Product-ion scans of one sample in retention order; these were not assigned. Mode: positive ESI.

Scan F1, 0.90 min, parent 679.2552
365.134 999
337.102 559
366.135 511
338.104 195
367.138 102
383.113 99
284.969 80
546.166 80
659.529 80
136.044 77
217.078 77
468.768 77
562.049 77
583.186 73

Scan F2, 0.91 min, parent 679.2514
365.134 999
337.102 572
366.137 325
338.110 137
367.139 54
145.047 50
528.141 50
381.022 46
159.987 44
336.200 44
389.090 44
467.942 44
178.096 41
339.111 41

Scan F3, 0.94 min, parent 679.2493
365.135 999
337.102 317
366.141 245
338.106 116
256.035 64
313.165 54
487.957 54
588.532 50
340.020 48
261.909 46
399.123 46
402.043 46
261.105 44
335.220 44

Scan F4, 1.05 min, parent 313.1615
149.059 999
177.090 513
105.033 372
313.160 267
150.063 71
296.074 67
154.007 65
183.095 65
153.095 53
295.025 53
193.004 49
169.021 47
240.977 45
268.068 45

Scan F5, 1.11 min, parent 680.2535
365.134 999
337.103 587
366.135 321
105.030 135
338.105 132
367.143 82
125.105 80
197.049 77
317.058 71
366.813 66
451.176 66
303.111 63
401.099 60
243.118 58

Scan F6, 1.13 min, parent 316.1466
177.090 999
149.058 899
105.033 400
178.089 116
150.062 94
157.083 88
106.036 82
183.102 82
151.062 76
121.100 57
224.016 53
263.249 53
151.107 51
137.059 49

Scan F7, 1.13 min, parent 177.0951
105.033 999
123.045 306
106.036 158
141.089 103
143.106 98
124.044 96
157.069 72
147.034 55
128.013 53
174.052 53
97.061 50
116.976 50
130.002 50
175.123 50

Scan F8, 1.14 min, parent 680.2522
365.134 999
337.103 625
366.137 268
338.107 123
367.145 101
385.240 79
517.097 66
365.288 64
153.024 62
205.095 62
178.091 59
225.071 57
365.344 54
116.047 52

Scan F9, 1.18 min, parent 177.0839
105.033 999
123.043 211
91.057 130
153.031 130
104.931 110
119.032 110
106.990 105
141.137 105
106.034 100
143.106 95
163.080 95
125.095 80

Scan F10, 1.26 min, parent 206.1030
188.070 999
146.059 298
118.065 119
189.073 104
132.081 95
143.070 94
147.062 78
159.090 76
117.057 72
170.061 70
130.065 62
144.081 62
160.995 54
142.068 53

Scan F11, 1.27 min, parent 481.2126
183.098 999
321.108 461
322.111 189
181.084 160
184.102 131
214.997 84
318.103 73
182.085 68
146.059 63
157.084 63
319.103 63
323.114 63
327.088 60
264.085 58

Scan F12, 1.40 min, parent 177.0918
177.090 999
105.032 452
141.088 154
97.065 118
125.092 115
93.069 93
123.042 84
153.063 79
161.136 79
100.995 73
114.970 67
98.968 65
101.097 65
105.070 62

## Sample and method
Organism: Homo sapiens
MS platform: maXis
Preparation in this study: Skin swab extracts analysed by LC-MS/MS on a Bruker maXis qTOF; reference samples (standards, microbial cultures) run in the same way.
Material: skin swab
Title: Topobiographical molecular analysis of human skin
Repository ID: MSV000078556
